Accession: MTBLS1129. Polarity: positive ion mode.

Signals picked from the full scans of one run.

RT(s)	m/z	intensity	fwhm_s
379	771.962	7.2e3	2
379	796.976	7.2e3	3
379	336.222	7.0e3	3
379	291.616	6.7e3	3
379	763.263	5.9e3	1
379	773.964	5.7e3	2
379	275.634	5.6e3	4
379	296.057	5.5e3	4
379	290.176	5.3e3	4
379	270.144	5.3e3	3
379	784.961	5.1e3	2
379	136.931	5.0e3	4
379	302.636	4.6e3	5
379	278.170	4.5e3	4
379	544.777	4.4e3	3
379	539.282	4.0e3	2
379	540.304	4.0e3	4
379	200.974	3.8e3	4
379	730.902	3.5e3	2
379	500.678	2.0e4	2
379	797.474	2.0e4	3
379	500.848	1.8e4	2
379	258.640	1.7e4	3
379	525.296	1.6e4	3
379	374.188	1.4e4	3
379	517.312	1.4e4	3
379	524.799	1.3e4	2
379	297.151	1.2e4	3
379	603.409	1.0e4	4
379	557.288	1.0e4	3
379	522.799	1.0e4	3
379	499.473	1.0e4	2
379	788.982	9.4e3	3
379	566.300	9.0e3	2
379	595.256	8.3e3	4
379	499.580	8.1e3	2
379	641.364	7.4e3	4
379	516.048	6.8e3	2
379	159.947	6.2e3	4
379	148.532	6.2e3	4
379	298.145	5.6e3	3
379	926.517	5.4e3	3
379	314.031	5.1e3	4
379	648.455	4.5e3	2
379	362.519	4.4e3	2
379	783.964	4.4e3	3
379	326.110	4.3e3	4
379	516.645	4.0e3	2
379	552.262	3.8e3	3
379	200.971	3.7e3	3
379	518.732	2.9e4	3
379	444.367	2.0e4	2
379	805.464	1.3e4	3
379	140.543	5.4e3	4
379	664.237	4.8e3	4
379	321.183	4.7e3	2
379	620.690	4.4e3	3
380	301.634	2.0e4	5
380	277.665	1.2e4	5
380	318.118	1.1e4	6
380	475.212	9.5e3	4
380	586.302	8.7e3	5
380	296.623	5.0e3	4
380	767.984	3.8e3	2
380	304.610	3.6e3	5
380	311.620	3.5e3	5
380	240.099	8.2e3	5
380	775.981	7.9e3	2
380	665.258	6.7e3	5
380	519.557	5.0e3	4
380	317.608	4.4e3	3
380	327.124	3.6e3	3
380	603.295	2.4e4	3
380	559.385	1.7e4	3
380	618.247	6.0e3	5
380	521.331	5.2e3	4
380	648.463	4.1e3	3
381	576.655	1.1e4	3
381	604.437	7.9e3	4
381	522.588	1.8e4	2
381	272.666	8.4e3	3
381	322.635	6.5e3	3
381	299.171	5.6e3	3
381	424.345	4.5e3	3
381	365.135	2.3e4	3
381	532.618	1.5e4	2
381	606.308	1.4e4	3
381	560.411	1.3e4	3
381	322.630	7.7e3	3
381	555.292	3.9e3	6
381	553.311	8.2e3	4
381	435.309	6.0e3	4
381	424.338	4.3e3	3
381	623.293	3.9e3	3
382	399.252	2.7e4	3
382	422.325	2.0e4	2
382	488.583	9.5e3	2
382	399.773	7.3e3	2
382	255.144	4.9e3	4
382	341.269	4.0e3	3
